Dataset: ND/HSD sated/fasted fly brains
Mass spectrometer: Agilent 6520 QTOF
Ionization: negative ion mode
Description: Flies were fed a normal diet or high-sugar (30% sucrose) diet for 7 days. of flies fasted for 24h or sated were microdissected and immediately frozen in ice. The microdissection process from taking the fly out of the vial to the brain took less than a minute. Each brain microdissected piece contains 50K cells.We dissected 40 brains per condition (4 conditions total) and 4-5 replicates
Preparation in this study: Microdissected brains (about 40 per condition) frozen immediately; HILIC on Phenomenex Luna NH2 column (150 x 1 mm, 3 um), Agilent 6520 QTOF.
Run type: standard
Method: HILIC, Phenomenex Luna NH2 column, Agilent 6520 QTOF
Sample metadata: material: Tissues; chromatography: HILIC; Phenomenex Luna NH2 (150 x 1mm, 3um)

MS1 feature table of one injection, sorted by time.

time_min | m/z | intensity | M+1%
27.53 | 171.139 | 7.7e2 | -
27.53 | 593.780 | 6.9e2 | -
27.53 | 864.744 | 6.1e2 | -
27.55 | 313.907 | 7.1e2 | -
27.57 | 595.796 | 1.0e3 | -
27.57 | 435.082 | 8.6e2 | -
27.60 | 413.864 | 1.7e3 | -
27.60 | 214.914 | 1.6e3 | -
27.60 | 683.793 | 7.3e2 | -
27.60 | 337.065 | 7.3e2 | -
27.62 | 554.813 | 8.0e2 | -
27.62 | 166.020 | 7.9e2 | -
27.62 | 155.061 | 7.3e2 | -
27.62 | 176.929 | 6.2e2 | -
27.63 | 416.873 | 1.6e3 | -
27.63 | 213.010 | 9.7e2 | -
27.63 | 701.802 | 7.9e2 | -
27.63 | 150.935 | 7.0e2 | -
27.63 | 340.893 | 6.5e2 | -
27.65 | 612.786 | 1.5e3 | -
27.65 | 285.097 | 9.5e2 | -
27.67 | 596.812 | 1.5e3 | -
27.67 | 330.913 | 1.1e3 | -
27.67 | 275.881 | 8.5e2 | -
27.67 | 459.831 | 6.3e2 | -
27.68 | 551.813 | 7.3e2 | -
27.68 | 174.057 | 6.7e2 | -
27.70 | 699.800 | 7.7e2 | -
27.70 | 613.785 | 7.0e2 | -
27.72 | 516.800 | 9.5e2 | -
27.72 | 432.832 | 7.7e2 | -
27.72 | 337.059 | 6.5e2 | -
27.72 | 319.885 | 6.1e2 | -
27.73 | 285.049 | 1.1e3 | -
27.75 | 353.856 | 1.1e3 | -
27.75 | 683.789 | 7.5e2 | -
27.77 | 700.791 | 1.0e3 | -
27.77 | 640.782 | 9.8e2 | -
27.78 | 270.935 | 6.7e2 | -
27.78 | 708.777 | 6.1e2 | -
27.80 | 366.890 | 6.4e2 | -
27.80 | 597.818 | 6.4e2 | -
27.80 | 736.760 | 6.2e2 | -
27.82 | 287.913 | 9.9e2 | -
27.82 | 630.794 | 8.8e2 | -
27.82 | 726.791 | 7.4e2 | -
27.82 | 613.784 | 6.4e2 | -
27.83 | 314.901 | 1.2e3 | -
27.83 | 691.977 | 1.1e3 | -
27.83 | 550.768 | 6.7e2 | -
27.83 | 317.892 | 6.5e2 | -
27.85 | 435.084 | 9.4e2 | -
27.85 | 209.934 | 7.4e2 | -
27.85 | 417.072 | 6.3e2 | -
27.88 | 543.849 | 6.4e2 | -
27.90 | 276.878 | 7.0e2 | -
27.92 | 260.922 | 8.3e2 | -
27.92 | 699.799 | 6.6e2 | -
27.93 | 595.787 | 8.9e2 | -
27.93 | 138.937 | 7.0e2 | -
27.95 | 275.884 | 7.0e2 | -
27.95 | 459.829 | 6.5e2 | -
27.97 | 212.913 | 7.0e2 | -
27.97 | 431.836 | 6.5e2 | -
27.98 | 283.267 | 1.1e3 | -
27.98 | 233.048 | 7.3e2 | -
27.98 | 538.803 | 6.6e2 | -
28.02 | 174.060 | 8.3e2 | -
28.03 | 314.907 | 1.1e3 | -
28.03 | 492.798 | 7.0e2 | -
28.05 | 248.973 | 1.9e3 | -
28.05 | 435.088 | 1.1e3 | -
28.05 | 708.776 | 6.5e2 | -
28.05 | 254.907 | 6.1e2 | -
28.07 | 311.902 | 1.0e3 | -
28.07 | 554.818 | 9.3e2 | -
28.07 | 374.855 | 8.7e2 | -
28.07 | 432.837 | 7.2e2 | -
28.08 | 956.969 | 1.2e3 | -
28.08 | 366.886 | 8.2e2 | -
28.10 | 194.939 | 1.5e3 | -
28.10 | 150.936 | 8.1e2 | -
28.12 | 272.881 | 7.8e2 | -
28.12 | 276.929 | 6.5e2 | -
28.13 | 314.902 | 1.1e3 | -
28.13 | 138.937 | 7.0e2 | -
28.13 | 212.918 | 6.8e2 | -
28.13 | 1015.984 | 6.4e2 | -
28.17 | 595.789 | 1.0e3 | -
28.20 | 516.801 | 7.8e2 | -
28.22 | 114.925 | 6.7e2 | -
28.22 | 551.814 | 6.2e2 | -
28.23 | 270.880 | 1.6e3 | -
28.23 | 285.100 | 1.2e3 | -
28.27 | 339.897 | 9.5e2 | -
28.27 | 166.023 | 7.2e2 | -
28.27 | 358.877 | 6.8e2 | -
28.28 | 253.020 | 9.8e2 | -
28.30 | 293.176 | 7.1e2 | -
28.33 | 313.908 | 6.2e2 | -
28.35 | 194.938 | 1.5e3 | -
28.35 | 734.768 | 8.7e2 | 62
28.35 | 233.047 | 7.1e2 | -
28.35 | 340.895 | 6.2e2 | -
28.35 | 366.889 | 6.1e2 | -
28.37 | 137.936 | 1.2e3 | -
28.37 | 700.798 | 9.0e2 | -
28.37 | 372.869 | 8.3e2 | -
28.37 | 417.072 | 6.5e2 | -
28.38 | 285.050 | 1.0e3 | -
28.40 | 613.786 | 6.9e2 | -
28.43 | 435.083 | 1.7e3 | -
28.43 | 157.125 | 1.3e3 | -
28.43 | 171.138 | 9.1e2 | -
28.43 | 595.791 | 8.6e2 | -
28.43 | 177.041 | 8.2e2 | -
28.45 | 655.796 | 9.0e2 | -
28.47 | 399.861 | 1.1e3 | -
28.48 | 138.934 | 7.5e2 | -
28.48 | 658.790 | 7.4e2 | -
28.50 | 276.929 | 6.7e2 | -
28.52 | 294.888 | 1.5e3 | -
28.52 | 270.939 | 7.0e2 | -
28.53 | 413.873 | 1.3e3 | -
28.53 | 259.919 | 1.1e3 | -
28.53 | 353.857 | 9.2e2 | -
28.53 | 253.019 | 8.6e2 | -
28.53 | 372.864 | 7.7e2 | -
28.53 | 312.986 | 7.6e2 | -
28.55 | 270.882 | 1.9e3 | -
28.55 | 285.050 | 1.2e3 | -
28.55 | 501.838 | 1.2e3 | -
28.55 | 399.865 | 1.1e3 | -
28.55 | 1034.991 | 9.8e2 | -
28.55 | 595.784 | 9.4e2 | -
28.55 | 212.918 | 6.8e2 | -
28.57 | 314.905 | 9.7e2 | -
28.57 | 434.971 | 7.6e2 | -
28.58 | 214.915 | 1.3e3 | -
28.58 | 596.809 | 1.2e3 | -
28.58 | 176.929 | 6.8e2 | -
28.62 | 287.911 | 7.8e2 | -
28.63 | 330.914 | 1.1e3 | -
28.63 | 356.994 | 9.9e2 | -
28.63 | 196.904 | 9.0e2 | -
28.63 | 759.764 | 6.4e2 | -
28.65 | 150.936 | 6.6e2 | -
28.67 | 233.044 | 7.4e2 | -
28.68 | 174.061 | 8.1e2 | -
28.70 | 639.781 | 9.4e2 | -
28.72 | 194.936 | 1.4e3 | -
28.72 | 358.880 | 8.5e2 | -
28.72 | 272.880 | 7.2e2 | -
28.72 | 209.067 | 6.9e2 | -
28.72 | 114.926 | 6.8e2 | -
28.73 | 285.097 | 1.3e3 | -
28.73 | 212.914 | 7.3e2 | -
28.75 | 174.058 | 7.0e2 | -
28.75 | 786.750 | 6.1e2 | -
28.77 | 253.023 | 7.3e2 | -
28.77 | 312.982 | 7.2e2 | -
28.78 | 313.907 | 7.1e2 | -
28.78 | 235.184 | 6.9e2 | -
28.80 | 502.838 | 9.8e2 | -
28.80 | 640.780 | 8.0e2 | -
28.82 | 285.048 | 1.1e3 | -
28.82 | 621.820 | 7.1e2 | -
28.83 | 413.824 | 1.3e3 | -
28.83 | 434.974 | 7.7e2 | -
28.83 | 538.947 | 6.5e2 | -
28.88 | 490.800 | 1.1e3 | -
28.88 | 560.809 | 9.8e2 | -
28.88 | 630.794 | 6.2e2 | -
28.92 | 596.808 | 8.1e2 | -
28.92 | 193.055 | 7.8e2 | -
28.93 | 356.997 | 7.7e2 | -
28.93 | 595.795 | 7.4e2 | -
28.93 | 354.860 | 7.4e2 | -
28.95 | 253.023 | 8.3e2 | -
28.95 | 59.014 | 7.1e2 | -
28.97 | 413.860 | 1.2e3 | -
28.97 | 171.138 | 7.0e2 | -
28.98 | 283.264 | 1.3e3 | -
28.98 | 434.967 | 7.3e2 | -
28.98 | 199.170 | 6.4e2 | -
28.98 | 209.069 | 6.2e2 | -
29.02 | 293.177 | 7.9e2 | -
29.03 | 186.973 | 1.4e3 | -
29.03 | 214.915 | 1.3e3 | -
29.03 | 260.920 | 9.7e2 | -
29.03 | 379.911 | 7.4e2 | -
29.05 | 354.855 | 7.9e2 | -
29.05 | 313.907 | 6.8e2 | -
29.05 | 516.793 | 6.8e2 | -
29.05 | 339.901 | 6.2e2 | -
29.07 | 196.908 | 1.1e3 | -
29.07 | 372.866 | 8.7e2 | -
29.07 | 761.761 | 6.3e2 | -
29.10 | 413.874 | 1.3e3 | -
29.12 | 358.877 | 8.0e2 | -
29.13 | 596.816 | 1.0e3 | -
29.13 | 554.819 | 8.0e2 | -
29.13 | 247.045 | 7.4e2 | -
29.15 | 293.891 | 1.7e3 | -
29.15 | 253.023 | 8.4e2 | -
29.15 | 560.806 | 8.2e2 | -
29.17 | 379.905 | 6.1e2 | -
29.18 | 276.928 | 6.5e2 | -
29.18 | 174.059 | 6.4e2 | -
29.18 | 247.051 | 6.3e2 | -
29.18 | 312.987 | 6.3e2 | -
29.18 | 881.024 | 6.2e2 | -
29.20 | 168.964 | 8.4e2 | -
29.22 | 196.904 | 6.7e2 | -
29.25 | 538.947 | 6.9e2 | -
29.25 | 734.768 | 6.6e2 | -
29.32 | 760.775 | 6.6e2 | -
29.33 | 537.806 | 8.2e2 | -
29.35 | 293.175 | 8.5e2 | -
29.37 | 194.938 | 1.4e3 | -
29.37 | 247.044 | 8.2e2 | -
29.37 | 374.857 | 7.8e2 | -
29.38 | 434.970 | 7.3e2 | -
29.38 | 436.088 | 6.1e2 | -
29.40 | 413.822 | 1.1e3 | -
29.40 | 413.874 | 9.7e2 | -
29.40 | 358.881 | 6.8e2 | -
29.42 | 417.071 | 6.2e2 | -
29.43 | 354.853 | 8.6e2 | -
29.43 | 1031.980 | 7.4e2 | -
29.47 | 311.902 | 9.9e2 | -
29.48 | 171.138 | 1.1e3 | -
29.48 | 249.020 | 6.6e2 | -
29.52 | 657.787 | 7.7e2 | -
29.52 | 379.906 | 6.7e2 | -
29.53 | 596.817 | 8.9e2 | -
29.53 | 655.794 | 8.1e2 | -
29.53 | 233.046 | 7.5e2 | -
29.55 | 212.913 | 8.2e2 | -
29.57 | 212.916 | 6.4e2 | -
29.57 | 431.834 | 6.3e2 | -
29.58 | 196.903 | 7.5e2 | -
29.58 | 374.853 | 6.7e2 | -
29.60 | 538.952 | 7.1e2 | -
29.62 | 313.910 | 7.9e2 | -
29.62 | 209.068 | 7.5e2 | -
29.62 | 560.806 | 7.1e2 | -
29.63 | 354.856 | 8.3e2 | -
29.65 | 259.921 | 1.4e3 | -
29.65 | 247.049 | 6.6e2 | -
29.65 | 150.938 | 6.6e2 | -
29.67 | 596.810 | 9.0e2 | -
29.67 | 639.784 | 8.8e2 | -
29.67 | 247.042 | 6.6e2 | -
29.68 | 311.907 | 1.0e3 | -
29.68 | 193.054 | 9.9e2 | -
29.68 | 312.986 | 7.9e2 | -
29.68 | 371.866 | 7.3e2 | -
29.70 | 707.000 | 6.3e2 | -
29.73 | 173.077 | 8.2e2 | -
29.73 | 502.834 | 7.9e2 | -
29.78 | 958.967 | 7.7e2 | -
29.80 | 353.857 | 7.4e2 | -
29.80 | 417.075 | 7.3e2 | -
29.82 | 194.937 | 1.4e3 | -
29.83 | 490.805 | 7.2e2 | 35
29.83 | 141.016 | 6.4e2 | -
29.85 | 253.020 | 1.2e3 | -
29.85 | 247.049 | 7.0e2 | -
29.85 | 658.791 | 6.7e2 | -
29.85 | 1003.921 | 6.5e2 | -
29.87 | 177.042 | 1.1e3 | -
29.87 | 413.823 | 9.5e2 | -
29.87 | 98.953 | 9.2e2 | -
29.87 | 150.936 | 9.0e2 | -
29.87 | 196.906 | 8.8e2 | -
29.87 | 706.994 | 8.4e2 | -
29.88 | 457.832 | 1.9e3 | -
29.88 | 192.902 | 1.7e3 | -
29.88 | 156.947 | 1.7e3 | -
29.88 | 260.919 | 1.3e3 | -
29.88 | 413.874 | 1.2e3 | -
29.88 | 314.903 | 1.2e3 | -
29.88 | 983.990 | 1.1e3 | -
29.88 | 434.971 | 8.3e2 | -
29.88 | 958.978 | 7.9e2 | -
29.88 | 521.843 | 6.6e2 | -
29.88 | 138.937 | 6.5e2 | -
29.90 | 285.047 | 1.6e3 | -
29.90 | 580.814 | 1.2e3 | -
29.90 | 137.935 | 1.0e3 | -
29.90 | 330.915 | 9.8e2 | -
29.90 | 272.879 | 7.6e2 | -
29.90 | 379.910 | 7.5e2 | -
29.90 | 276.927 | 7.1e2 | -
29.90 | 502.839 | 6.6e2 | -
29.90 | 155.060 | 6.3e2 | -
29.92 | 285.098 | 1.5e3 | -
29.92 | 700.798 | 7.4e2 | -
29.92 | 272.883 | 7.2e2 | -
29.92 | 114.926 | 7.0e2 | -
29.92 | 553.818 | 7.0e2 | -
29.92 | 233.045 | 6.2e2 | -
29.93 | 214.913 | 1.3e3 | -
29.93 | 283.264 | 1.2e3 | -
29.93 | 287.910 | 7.4e2 | -
29.93 | 168.962 | 6.4e2 | -
29.96 | 120.040 | 9.0e2 | -
29.96 | 969.005 | 8.6e2 | -
29.96 | 275.106 | 6.3e2 | -
29.96 | 247.053 | 6.3e2 | -
30.01 | 1031.982 | 7.1e2 | -
30.05 | 285.101 | 1.5e3 | -
30.05 | 374.852 | 8.8e2 | -
30.05 | 655.795 | 7.1e2 | -
30.05 | 287.914 | 7.1e2 | -
30.06 | 413.855 | 9.3e2 | -
30.06 | 596.817 | 8.3e2 | -
30.06 | 177.043 | 8.2e2 | -
30.06 | 354.853 | 7.0e2 | -
30.06 | 448.988 | 6.2e2 | -
30.11 | 441.871 | 1.1e3 | -
30.15 | 214.914 | 1.2e3 | -
30.15 | 502.831 | 7.0e2 | -
30.16 | 192.904 | 1.3e3 | -
30.18 | 380.905 | 1.5e3 | -
30.25 | 330.914 | 1.1e3 | -
30.28 | 285.100 | 1.5e3 | -
30.28 | 490.800 | 6.5e2 | -
30.30 | 364.889 | 9.4e2 | -
30.30 | 502.838 | 7.4e2 | -
30.30 | 807.991 | 7.2e2 | -
30.30 | 330.987 | 7.0e2 | -
30.31 | 177.040 | 1.1e3 | -
30.31 | 417.072 | 1.0e3 | -
30.31 | 968.990 | 8.7e2 | -
30.31 | 199.170 | 7.7e2 | -
30.31 | 174.059 | 7.6e2 | -
30.31 | 249.018 | 7.2e2 | -
30.31 | 436.081 | 6.9e2 | -
30.31 | 606.000 | 6.7e2 | -
30.31 | 426.078 | 6.2e2 | -
30.33 | 656.792 | 1.3e3 | -
30.38 | 413.862 | 1.3e3 | -
30.40 | 294.891 | 1.2e3 | -
30.41 | 553.822 | 6.8e2 | -
30.43 | 311.906 | 9.0e2 | -
30.43 | 196.904 | 8.0e2 | -
30.43 | 354.857 | 7.0e2 | -
30.43 | 1042.042 | 6.3e2 | -
30.43 | 554.815 | 6.1e2 | -
30.45 | 233.046 | 9.0e2 | -
30.45 | 235.179 | 7.6e2 | -
30.45 | 150.937 | 7.0e2 | -
30.46 | 459.830 | 6.3e2 | -
30.48 | 330.917 | 1.0e3 | -
30.48 | 165.020 | 1.0e3 | -
30.48 | 358.880 | 8.7e2 | -
30.48 | 353.856 | 7.2e2 | -
30.48 | 195.034 | 6.6e2 | -
30.50 | 596.815 | 6.5e2 | -
30.51 | 533.812 | 1.1e3 | -
30.51 | 247.047 | 1.0e3 | -
30.51 | 212.913 | 7.6e2 | -
30.51 | 173.076 | 7.0e2 | -
30.53 | 208.071 | 1.7e3 | -
30.53 | 638.781 | 1.4e3 | -
30.53 | 417.075 | 7.2e2 | -
30.55 | 249.023 | 8.3e2 | -
30.55 | 209.932 | 6.6e2 | -
30.56 | 120.038 | 9.6e2 | -
30.61 | 208.068 | 1.3e3 | -
30.61 | 235.182 | 1.2e3 | -
30.61 | 193.055 | 1.1e3 | -
30.61 | 137.936 | 7.2e2 | -
30.61 | 129.091 | 6.2e2 | -
30.63 | 59.015 | 7.9e2 | -
30.63 | 141.015 | 6.7e2 | -
30.63 | 595.794 | 6.6e2 | -
30.65 | 199.170 | 7.3e2 | -
30.65 | 1016.984 | 7.2e2 | -
30.65 | 358.876 | 7.2e2 | -
30.66 | 257.922 | 1.4e3 | -
30.66 | 177.041 | 1.2e3 | -
30.66 | 196.903 | 6.2e2 | -
30.68 | 294.890 | 1.1e3 | -
30.70 | 455.835 | 1.2e3 | -
30.70 | 194.934 | 1.1e3 | -
30.70 | 706.995 | 6.6e2 | -
30.71 | 457.831 | 1.6e3 | -
30.71 | 499.843 | 9.7e2 | -
30.71 | 260.917 | 8.5e2 | -
30.71 | 448.989 | 7.5e2 | -
30.73 | 370.868 | 1.6e3 | -
30.73 | 356.995 | 1.3e3 | -
30.73 | 399.860 | 7.9e2 | -
30.75 | 287.911 | 7.7e2 | -
30.75 | 254.906 | 7.1e2 | -
30.76 | 416.871 | 1.1e3 | -
30.76 | 339.898 | 7.8e2 | -
